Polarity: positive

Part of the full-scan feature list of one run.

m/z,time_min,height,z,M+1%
145.940,0.07,3.2e1,-,-
143.961,0.08,2.5e1,-,-
145.935,0.08,2.3e1,-,-
139.031,0.08,9.1e0,-,-
102.014,0.09,9.1e0,-,-
258.888,0.11,1.0e1,-,-
135.951,0.14,1.5e1,-,-
112.960,0.14,1.4e1,-,-
118.943,0.17,9.1e0,-,-
145.932,0.19,2.4e1,-,-
186.960,0.21,2.8e1,-,-
145.938,0.25,3.5e1,-,-
102.013,0.25,1.0e1,-,-
112.957,0.25,1.0e1,-,-
143.961,0.28,2.2e1,-,-
135.946,0.30,1.3e1,-,-
112.962,0.30,1.1e1,-,-
142.963,0.34,1.3e1,-,-
111.027,0.34,8.8e0,-,-
128.955,0.35,3.6e1,-,-
156.974,0.35,1.1e1,-,-
139.966,0.39,9.1e0,-,-
118.946,0.41,1.0e1,-,-
258.897,0.42,1.1e1,-,-
130.007,0.42,9.1e0,-,-
135.947,0.45,1.0e1,-,-
130.970,0.46,3.8e1,-,-
114.974,0.47,9.1e0,-,-
145.937,0.50,2.8e1,-,-
118.948,0.52,1.3e1,-,-
186.962,0.53,2.6e1,-,-
143.962,0.56,2.2e1,-,-
158.010,0.57,1.4e1,-,-
107.954,0.59,1.1e1,-,-
142.964,0.61,1.3e1,-,-
158.004,0.61,1.1e1,-,-
107.954,0.61,1.1e1,-,-
128.953,0.62,3.1e1,-,-
258.892,0.63,9.1e0,-,-
139.970,0.63,1.3e1,-,-
139.031,0.63,9.1e0,-,-
146.169,0.68,5.2e1,-,-
226.995,0.70,4.5e1,-,-
496.912,0.70,3.9e1,-,-
614.868,0.70,3.7e1,-,-
152.041,0.70,2.8e1,-,-
130.021,0.70,2.7e1,-,-
899.798,0.70,2.5e1,-,-
528.884,0.71,5.1e1,-,-
703.785,0.71,5.0e1,-,-
100.027,0.71,5.0e1,-,-
117.950,0.71,4.8e1,-,-
327.899,0.71,4.6e1,-,-
446.834,0.71,4.6e1,-,-
301.900,0.71,3.6e1,-,-
285.904,0.71,3.4e1,-,-
482.863,0.71,3.2e1,-,-
110.266,0.71,3.1e1,-,-
500.894,0.71,3.1e1,-,-
901.782,0.71,2.0e1,-,-
226.910,0.71,1.8e1,-,-
110.311,0.71,1.4e1,-,-
988.753,0.71,1.0e1,-,-
102.023,0.71,9.9e0,-,-
296.945,0.72,4.9e1,-,-
330.855,0.72,4.2e1,-,-
129.026,0.72,3.7e1,-,-
133.000,0.72,3.6e1,-,-
123.045,0.72,3.6e1,-,-
443.879,0.72,3.3e1,-,-
297.949,0.72,2.6e1,-,-
156.018,0.72,2.4e1,-,-
227.994,0.72,1.9e1,-,-
218.992,0.72,1.6e1,-,-
145.943,0.73,2.4e1,-,-
233.928,0.73,2.2e1,-,-
262.880,0.74,1.4e1,-,-
105.963,0.74,1.0e1,-,-
1320.435,0.79,5.0e1,-,-
1176.479,0.79,4.8e1,-,-
1092.525,0.79,4.6e1,-,-
1010.529,0.79,4.4e1,-,-
1085.522,0.79,4.2e1,-,-
1007.564,0.79,4.0e1,-,-
210.889,0.79,5.2e1,-,-
718.618,0.79,4.1e1,-,-
116.036,0.83,2.8e1,-,-
131.058,0.84,4.4e1,-,-
120.068,0.85,4.0e1,-,-
170.048,0.85,2.9e1,-,-
169.064,0.85,1.7e1,-,-
329.007,0.85,1.5e1,-,-
177.065,0.86,5.2e1,-,-
118.088,0.87,4.8e1,-,-
130.972,0.87,1.3e1,-,-
127.045,0.88,2.7e1,-,-
158.919,0.88,1.6e1,-,-
197.013,0.89,5.1e1,-,-
159.054,0.89,4.3e1,-,-
249.043,0.89,4.1e1,-,-
265.019,0.93,4.2e1,-,-
161.094,0.93,3.9e1,-,-
1189.426,0.93,3.7e1,-,-
441.105,0.94,4.8e1,-,-
324.064,0.94,4.6e1,-,-
491.188,0.94,4.4e1,-,-
1227.369,0.94,4.2e1,-,-
462.182,0.94,3.0e1,-,-
204.091,0.94,2.9e1,-,-
697.225,0.94,2.4e1,-,-
120.066,0.94,1.5e1,-,-
541.632,0.95,4.0e1,-,-
115.041,0.95,3.2e1,-,-
143.038,0.95,1.1e1,-,-
364.073,0.96,4.7e1,-,-
709.219,0.96,2.6e1,-,-
354.106,0.96,2.6e1,-,-
294.008,0.96,1.4e1,-,-
414.050,0.96,2.9e1,-,-
370.081,0.96,2.7e1,-,-
577.109,0.96,2.7e1,-,-
1178.278,0.96,1.7e1,-,-
837.127,0.97,5.2e1,-,-
1201.251,0.97,1.9e1,-,-
215.025,0.97,1.7e1,-,-
157.014,0.98,4.2e1,-,-
859.126,0.98,3.4e1,-,-
836.121,0.98,2.9e1,-,-
503.214,0.98,2.5e1,-,-
805.187,0.98,2.0e1,-,-
105.111,0.98,1.2e1,-,-
875.085,0.98,1.1e1,-,-
843.160,0.99,2.8e1,-,-
495.020,1.00,4.8e1,-,-
275.997,1.00,4.7e1,-,-
495.012,1.01,4.5e1,-,-
460.202,1.01,3.8e1,-,-
219.105,1.01,1.2e1,-,-
291.023,1.01,2.0e1,-,-
322.975,1.02,3.8e1,-,-
205.955,1.03,2.6e1,-,-
369.016,1.03,1.6e1,-,-
410.020,1.03,1.5e1,-,-
113.966,1.04,2.1e1,-,-
131.044,1.06,8.9e0,-,-
384.085,1.06,8.1e0,-,-
177.958,1.07,1.5e1,-,-
130.055,1.08,4.4e1,-,-
189.038,1.08,1.4e1,-,-
277.033,1.09,3.7e1,-,-
230.991,1.09,2.3e1,-,-
322.974,1.10,5.2e1,-,-
157.017,1.10,4.3e1,-,-
324.983,1.10,2.4e1,-,-
130.976,1.11,1.1e1,-,-
363.006,1.12,3.6e1,-,-
205.954,1.12,2.8e1,-,-
333.962,1.12,1.5e1,-,-
319.978,1.12,1.4e1,-,-
105.111,1.12,1.1e1,-,-
348.073,1.12,2.7e1,-,-
495.016,1.12,1.5e1,-,-
259.970,1.12,1.1e1,-,-
395.000,1.12,1.0e1,-,-
362.999,1.14,4.3e1,-,-
139.039,1.14,2.4e1,-,-
325.049,1.15,3.9e1,-,-
134.046,1.15,1.6e1,-,-
337.098,1.15,1.0e1,-,-
152.061,1.17,1.1e1,-,-
146.097,1.17,1.0e1,-,-
276.126,1.18,3.7e1,-,-
365.104,1.18,3.4e1,-,-
129.021,1.18,2.1e1,-,-
131.035,1.19,1.4e1,-,-
139.031,1.19,1.0e1,-,-
189.042,1.21,1.0e1,-,-
514.127,1.22,1.1e1,-,-
247.050,1.23,2.4e1,-,-
306.001,1.23,1.1e1,-,-
275.994,1.24,1.8e1,-,-
174.077,1.25,1.7e1,-,-
159.963,1.25,9.1e0,-,-
136.065,1.25,9.1e0,-,-
145.970,1.26,1.5e1,-,-
396.035,1.26,1.4e1,-,-
111.031,1.26,1.0e1,-,-
114.967,1.27,8.6e0,-,-
143.964,1.28,1.0e1,-,-
460.214,1.28,9.1e0,-,-
139.044,1.29,1.8e1,-,-
334.966,1.29,9.7e0,-,-
277.034,1.29,3.3e1,-,-
115.041,1.29,9.1e0,-,-
439.023,1.29,8.4e0,1,36
161.095,1.31,4.6e1,-,-
338.103,1.32,1.9e1,-,-
124.044,1.34,1.7e1,-,-
186.964,1.34,1.3e1,-,-
111.027,1.34,1.1e1,-,-
